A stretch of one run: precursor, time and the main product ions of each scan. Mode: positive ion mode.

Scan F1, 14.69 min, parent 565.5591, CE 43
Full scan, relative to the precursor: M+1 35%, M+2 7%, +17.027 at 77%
moz = [206.020, 238.165, 281.291, 282.274, 283.277, 309.320, 310.305, 311.304];
intensity = [4, 3, 12, 100, 5, 11, 66, 3];

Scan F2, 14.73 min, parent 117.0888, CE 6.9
moz = [116.054, 117.096, 117.398];
intensity = [100, 30, 30];

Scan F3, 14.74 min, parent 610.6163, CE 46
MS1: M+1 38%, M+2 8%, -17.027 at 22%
moz = [104.059, 159.075, 160.070, 161.079, 167.067, 174.088, 175.088, 191.924, 195.062, 214.106, 224.129, 252.132, 253.127, 259.093, 281.291, 282.274, 283.249, 283.278, 296.290, 309.321, 310.306, 334.158, 365.178, 366.181, 396.195];
intensity = [2, 2, 2, 2, 2, 27, 8, 2, 41, 3, 3, 2, 2, 3, 10, 77, 2, 3, 3, 5, 100, 3, 5, 3, 2];

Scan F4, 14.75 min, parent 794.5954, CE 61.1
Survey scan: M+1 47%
moz = [104.106, 107.084, 124.998, 146.979, 166.060, 181.048, 184.070, 185.072, 389.870, 631.210];
intensity = [3, 3, 19, 3, 4, 3, 100, 5, 2, 3];

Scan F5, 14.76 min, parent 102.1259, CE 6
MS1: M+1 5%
moz = [102.126];
intensity = [100];

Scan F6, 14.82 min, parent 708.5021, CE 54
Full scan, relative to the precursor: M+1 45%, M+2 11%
moz = [104.106, 105.109, 124.997, 126.001, 127.004, 131.080, 146.980, 174.092, 174.126, 184.070, 185.069, 186.073, 221.934, 313.264, 327.073, 357.226, 363.161, 383.134, 383.174, 439.196, 495.257, 528.224, 551.320, 553.009];
intensity = [17, 6, 15, 2, 2, 2, 6, 7, 4, 100, 8, 3, 4, 3, 15, 4, 5, 27, 5, 72, 52, 4, 5, 3];

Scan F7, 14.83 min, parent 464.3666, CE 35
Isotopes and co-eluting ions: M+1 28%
moz = [103.050, 104.021, 108.041, 111.043, 112.891, 113.052, 114.976, 119.082, 120.087, 121.097, 130.159, 140.900, 145.063, 149.019, 150.023, 162.945, 165.060, 173.130, 198.127, 211.082, 215.169, 226.209, 233.108, 236.078, 275.119, 282.159, 317.084, 330.189, 341.242, 346.088, 348.209, 371.203, 423.218, 448.302, 450.186, 462.287];
intensity = [23, 22, 15, 10, 13, 16, 10, 17, 10, 18, 8, 9, 6, 100, 30, 7, 20, 8, 9, 8, 8, 8, 6, 7, 9, 7, 18, 13, 8, 6, 17, 9, 5, 6, 7, 14];

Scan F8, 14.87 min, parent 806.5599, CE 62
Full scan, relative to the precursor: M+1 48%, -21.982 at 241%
moz = [104.106, 109.097, 119.083, 123.113, 124.998, 133.102, 146.980, 160.122, 184.069, 185.074, 199.149, 217.084, 279.970, 313.270, 405.314, 485.056];
intensity = [14, 12, 3, 5, 25, 13, 4, 4, 100, 7, 2, 3, 3, 4, 2, 8];

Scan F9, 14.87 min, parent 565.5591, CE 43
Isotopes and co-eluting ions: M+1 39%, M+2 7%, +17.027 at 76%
moz = [104.106, 150.096, 256.258, 281.290, 282.212, 282.275, 283.279, 299.298, 309.323, 310.306, 311.307, 327.331];
intensity = [4, 3, 2, 8, 2, 82, 7, 3, 16, 100, 5, 4];

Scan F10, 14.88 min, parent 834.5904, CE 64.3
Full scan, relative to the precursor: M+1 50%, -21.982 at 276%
moz = [104.106, 105.099, 106.071, 111.077, 111.114, 124.998, 146.978, 162.945, 166.055, 184.034, 184.070, 255.996, 478.330, 483.244, 490.240, 529.257, 729.122];
intensity = [5, 5, 4, 3, 4, 27, 20, 3, 2, 7, 100, 4, 4, 2, 3, 3, 3];

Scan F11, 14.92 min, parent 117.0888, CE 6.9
moz = [101.079];
intensity = [100];

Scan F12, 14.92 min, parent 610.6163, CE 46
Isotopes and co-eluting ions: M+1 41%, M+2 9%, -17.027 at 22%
moz = [104.105, 124.050, 148.076, 152.045, 154.068, 159.065, 167.066, 174.088, 175.096, 176.094, 182.078, 190.105, 191.101, 192.096, 195.060, 196.067, 200.103, 215.114, 225.126, 236.124, 237.128, 238.106, 248.104, 279.151, 281.291, 282.274, 283.277, 291.145, 299.301, 309.321, 310.305, 310.343, 311.296, 381.171, 397.205, 448.182];
intensity = [9, 4, 3, 8, 3, 3, 6, 25, 4, 3, 3, 2, 3, 2, 39, 4, 7, 3, 5, 6, 3, 3, 3, 3, 14, 100, 3, 2, 5, 10, 85, 3, 3, 3, 3, 4];

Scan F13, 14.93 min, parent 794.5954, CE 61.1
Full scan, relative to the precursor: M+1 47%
moz = [104.106, 105.068, 124.997, 146.980, 162.938, 184.070, 185.074, 279.265, 468.654];
intensity = [5, 2, 32, 5, 3, 100, 9, 2, 2];

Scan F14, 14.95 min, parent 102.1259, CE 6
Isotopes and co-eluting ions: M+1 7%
moz = [102.015, 102.090, 102.126];
intensity = [4, 2, 100];

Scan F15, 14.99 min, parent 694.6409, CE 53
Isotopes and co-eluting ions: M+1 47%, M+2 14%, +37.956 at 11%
moz = [104.102, 110.102, 120.057, 121.101, 125.061, 136.114, 146.980, 174.122, 179.894, 184.071, 195.063, 203.004, 215.174, 222.145, 233.181, 263.043, 278.131, 308.172, 318.879, 333.160, 362.221, 364.716, 383.137, 438.943, 439.200, 509.148, 509.375, 513.149];
intensity = [60, 49, 34, 14, 31, 43, 31, 42, 51, 100, 92, 50, 57, 31, 35, 34, 27, 34, 30, 13, 30, 18, 21, 6, 31, 54, 21, 24];

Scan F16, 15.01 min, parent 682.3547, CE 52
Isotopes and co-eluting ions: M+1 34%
moz = [104.104, 114.088, 121.995, 128.104, 147.115, 208.811, 208.917, 229.141, 233.991, 257.056, 257.114, 297.250, 304.080, 304.742, 308.292, 310.302, 313.103, 315.016, 330.748, 337.016, 337.080, 342.306, 346.123, 347.239, 354.762, 385.160, 393.081, 440.200, 469.113, 495.257, 500.130, 525.179, 537.929, 581.236, 587.536, 596.526];
intensity = [97, 24, 52, 42, 44, 37, 38, 55, 37, 24, 34, 21, 34, 23, 100, 54, 15, 44, 13, 56, 30, 13, 29, 16, 22, 28, 49, 14, 39, 33, 18, 15, 24, 74, 27, 23];

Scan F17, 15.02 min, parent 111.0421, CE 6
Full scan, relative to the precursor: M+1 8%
moz = [110.059, 111.042, 111.077];
intensity = [11, 100, 14];

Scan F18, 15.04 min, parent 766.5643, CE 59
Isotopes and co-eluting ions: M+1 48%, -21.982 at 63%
moz = [104.103, 105.071, 107.084, 120.963, 123.113, 124.997, 126.000, 137.080, 146.978, 149.130, 184.070, 185.074, 186.076, 214.934, 219.095, 239.230, 440.861, 634.146];
intensity = [6, 2, 3, 2, 2, 22, 3, 2, 6, 2, 100, 10, 3, 2, 3, 3, 2, 2];

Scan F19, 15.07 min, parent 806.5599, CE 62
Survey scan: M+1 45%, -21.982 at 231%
moz = [104.103, 105.068, 124.998, 146.977, 166.060, 167.977, 184.070, 265.270];
intensity = [8, 17, 27, 23, 5, 3, 100, 5];

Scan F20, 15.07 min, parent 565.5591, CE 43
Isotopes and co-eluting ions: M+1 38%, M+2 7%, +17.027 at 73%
moz = [104.105, 109.096, 114.088, 281.289, 282.275, 283.277, 296.254, 296.806, 299.295, 309.322, 310.307, 311.308, 432.148];
intensity = [3, 3, 3, 11, 100, 8, 2, 3, 3, 7, 97, 8, 2];

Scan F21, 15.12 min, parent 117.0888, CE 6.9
moz = [117.065];
intensity = [100];

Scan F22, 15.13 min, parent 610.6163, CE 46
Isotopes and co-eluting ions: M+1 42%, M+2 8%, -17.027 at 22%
moz = [111.040, 139.072, 141.067, 160.069, 163.097, 167.067, 173.079, 174.088, 187.088, 192.094, 193.100, 195.061, 196.066, 224.126, 228.113, 236.125, 236.146, 238.102, 251.130, 261.109, 281.291, 282.275, 283.277, 296.121, 299.298, 302.149, 306.166, 309.321, 310.305, 311.313, 336.151, 337.163, 347.169, 365.177, 366.180, 448.196];
intensity = [3, 2, 2, 3, 2, 3, 3, 39, 2, 2, 4, 44, 6, 3, 3, 9, 2, 4, 2, 3, 8, 100, 5, 3, 8, 3, 2, 9, 93, 3, 5, 2, 3, 4, 3, 2];

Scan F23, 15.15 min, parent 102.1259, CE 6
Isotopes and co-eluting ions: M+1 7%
moz = [101.946, 102.044, 102.126];
intensity = [5, 1, 100];

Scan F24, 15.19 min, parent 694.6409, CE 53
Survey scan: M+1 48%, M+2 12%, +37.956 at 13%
moz = [107.083, 121.097, 133.096, 134.958, 137.128, 145.095, 146.988, 160.087, 162.098, 174.089, 200.062, 233.102, 303.036, 383.133, 389.785, 405.812, 422.883, 439.207, 448.186, 452.775, 458.097, 459.239, 473.173, 518.329, 650.269, 669.053, 692.351];
intensity = [12, 100, 41, 21, 70, 46, 7, 17, 21, 37, 13, 7, 13, 37, 25, 17, 28, 31, 46, 35, 9, 10, 43, 18, 18, 21, 28];

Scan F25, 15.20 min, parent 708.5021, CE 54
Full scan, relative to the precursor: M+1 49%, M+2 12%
moz = [104.106, 108.055, 124.996, 127.000, 139.072, 164.077, 184.070, 185.074, 186.074, 188.100, 189.071, 233.146, 264.094, 269.968, 272.957, 278.842, 327.073, 333.755, 357.779, 359.154, 383.137, 398.745, 400.211, 439.198, 466.183, 495.258, 497.306, 536.565, 551.312];
intensity = [9, 4, 9, 7, 4, 5, 100, 12, 5, 7, 4, 13, 5, 2, 4, 4, 8, 2, 3, 3, 21, 3, 3, 33, 4, 48, 2, 4, 5];

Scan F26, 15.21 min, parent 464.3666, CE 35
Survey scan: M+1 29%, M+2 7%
moz = [101.059, 104.024, 114.088, 119.082, 129.052, 136.077, 137.055, 137.092, 138.904, 143.059, 143.115, 147.077, 149.020, 149.129, 150.024, 154.077, 170.914, 215.123, 230.113, 244.129, 251.089, 252.819, 256.020, 259.973, 281.072, 297.115, 312.764, 347.142, 356.154, 377.205, 406.092, 417.328, 422.201, 433.235, 462.155, 462.192];
intensity = [23, 8, 9, 22, 10, 9, 12, 20, 38, 10, 13, 13, 100, 10, 16, 20, 6, 10, 24, 21, 14, 6, 21, 11, 12, 12, 10, 12, 8, 8, 8, 16, 11, 8, 24, 9];

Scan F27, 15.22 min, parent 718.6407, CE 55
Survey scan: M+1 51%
moz = [104.102, 111.077, 114.087, 124.998, 131.067, 137.091, 166.060, 166.082, 172.137, 184.069, 185.202, 233.054, 234.155, 249.143, 264.267, 270.251, 312.777, 338.828, 361.166, 363.188, 375.050, 385.981, 416.268, 417.652, 444.911, 450.223, 466.266, 514.791, 553.802, 694.284];
intensity = [6, 3, 5, 41, 8, 5, 18, 8, 10, 100, 9, 15, 10, 7, 2, 6, 5, 3, 8, 7, 7, 10, 5, 5, 3, 5, 3, 7, 4, 14];

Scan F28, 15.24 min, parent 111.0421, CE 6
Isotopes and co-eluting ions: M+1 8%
moz = [110.056, 111.042, 111.088, 111.139];
intensity = [4, 100, 3, 1];

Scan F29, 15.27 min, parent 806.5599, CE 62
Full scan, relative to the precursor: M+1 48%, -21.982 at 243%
moz = [121.101, 124.996, 132.086, 161.126, 166.060, 175.143, 184.070, 185.074, 256.258, 306.866, 331.255, 367.281];
intensity = [3, 22, 3, 3, 2, 5, 100, 3, 2, 5, 4, 7];

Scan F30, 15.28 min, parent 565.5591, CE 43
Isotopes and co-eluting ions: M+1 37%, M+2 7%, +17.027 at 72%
moz = [236.932, 281.290, 282.242, 282.275, 283.276, 309.265, 309.319, 310.306, 311.308, 458.188];
intensity = [3, 10, 4, 88, 4, 4, 4, 100, 7, 2];

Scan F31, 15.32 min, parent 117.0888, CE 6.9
moz = [116.105, 117.053, 117.306];
intensity = [100, 68, 17];

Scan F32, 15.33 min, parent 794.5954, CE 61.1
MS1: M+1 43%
moz = [104.106, 109.100, 111.040, 124.997, 130.159, 146.981, 166.060, 184.070, 185.073, 264.332, 339.289];
intensity = [4, 3, 3, 21, 2, 3, 2, 100, 9, 2, 2];

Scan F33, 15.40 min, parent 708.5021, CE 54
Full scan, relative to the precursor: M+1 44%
moz = [104.105, 124.997, 125.135, 127.000, 127.036, 132.089, 175.014, 175.147, 184.070, 185.074, 185.126, 186.074, 195.060, 209.106, 219.100, 257.129, 311.292, 327.066, 330.235, 361.103, 366.180, 383.134, 417.911, 430.687, 439.194, 459.298, 461.084, 495.195, 495.234, 495.257, 495.699, 551.316, 551.346, 552.703, 621.310];
intensity = [3, 43, 2, 7, 5, 9, 3, 2, 99, 24, 3, 16, 8, 7, 3, 5, 2, 9, 5, 4, 3, 54, 4, 3, 100, 5, 4, 4, 3, 70, 3, 8, 5, 4, 5];

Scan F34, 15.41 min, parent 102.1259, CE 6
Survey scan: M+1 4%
moz = [101.078, 102.044, 102.126];
intensity = [4, 2, 100];

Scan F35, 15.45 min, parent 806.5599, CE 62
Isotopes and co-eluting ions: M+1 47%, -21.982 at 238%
moz = [104.106, 105.067, 119.082, 124.998, 133.098, 146.978, 162.946, 184.069, 185.069, 237.105, 292.293, 373.858, 478.261, 486.737, 503.311];
intensity = [3, 4, 4, 38, 5, 11, 2, 100, 4, 7, 4, 3, 4, 4, 4];

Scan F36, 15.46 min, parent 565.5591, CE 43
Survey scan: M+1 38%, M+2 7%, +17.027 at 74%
moz = [104.103, 148.985, 281.290, 282.274, 283.279, 307.301, 309.319, 310.305, 311.308, 405.882];
intensity = [2, 2, 14, 100, 4, 4, 11, 100, 13, 3];

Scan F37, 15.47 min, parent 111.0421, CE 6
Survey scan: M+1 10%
moz = [110.058, 110.894, 111.042, 111.079, 111.088];
intensity = [15, 2, 100, 8, 3];

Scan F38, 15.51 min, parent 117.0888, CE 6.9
moz = [117.053, 117.097];
intensity = [100, 53];

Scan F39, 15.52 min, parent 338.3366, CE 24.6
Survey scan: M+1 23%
moz = [100.073, 107.082, 108.069, 109.101, 111.077, 114.089, 121.028, 121.098, 123.114, 125.093, 127.095, 128.105, 135.113, 144.132, 147.115, 149.129, 153.123, 156.136, 177.163, 180.109, 189.123, 195.103, 211.118, 213.122, 219.208, 235.121, 239.100, 241.098, 261.255, 266.119, 279.261, 280.140, 298.302, 308.168, 311.159, 338.334];
intensity = [58, 55, 38, 33, 100, 42, 34, 55, 46, 62, 24, 75, 96, 28, 23, 85, 57, 59, 44, 34, 85, 24, 40, 23, 39, 62, 24, 37, 42, 30, 39, 39, 32, 51, 23, 32];

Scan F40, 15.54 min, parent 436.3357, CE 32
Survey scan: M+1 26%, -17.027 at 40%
moz = [105.067, 111.036, 113.058, 114.051, 121.062, 123.117, 133.100, 149.020, 150.024, 160.118, 182.110, 183.042, 184.070, 184.856, 191.063, 195.066, 208.066, 222.874, 226.820, 239.068, 244.868, 256.052, 256.827, 260.856, 311.196, 315.154, 319.190, 330.172, 381.227, 392.143, 403.033, 405.110, 408.088, 420.138, 434.266, 434.430];
intensity = [5, 6, 9, 8, 6, 7, 7, 100, 12, 8, 4, 4, 4, 4, 8, 9, 6, 4, 6, 3, 10, 6, 5, 4, 5, 6, 7, 7, 4, 4, 7, 5, 7, 6, 7, 4];

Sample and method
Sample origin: Homo sapiens
Mass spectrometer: Agilent 6550 QTOF
Clinical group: unexplained infertility
Material: follicular fluid
Method: RPLC positive mode
Sample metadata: fertility status: UI; sample source: Follicular fluid
Study: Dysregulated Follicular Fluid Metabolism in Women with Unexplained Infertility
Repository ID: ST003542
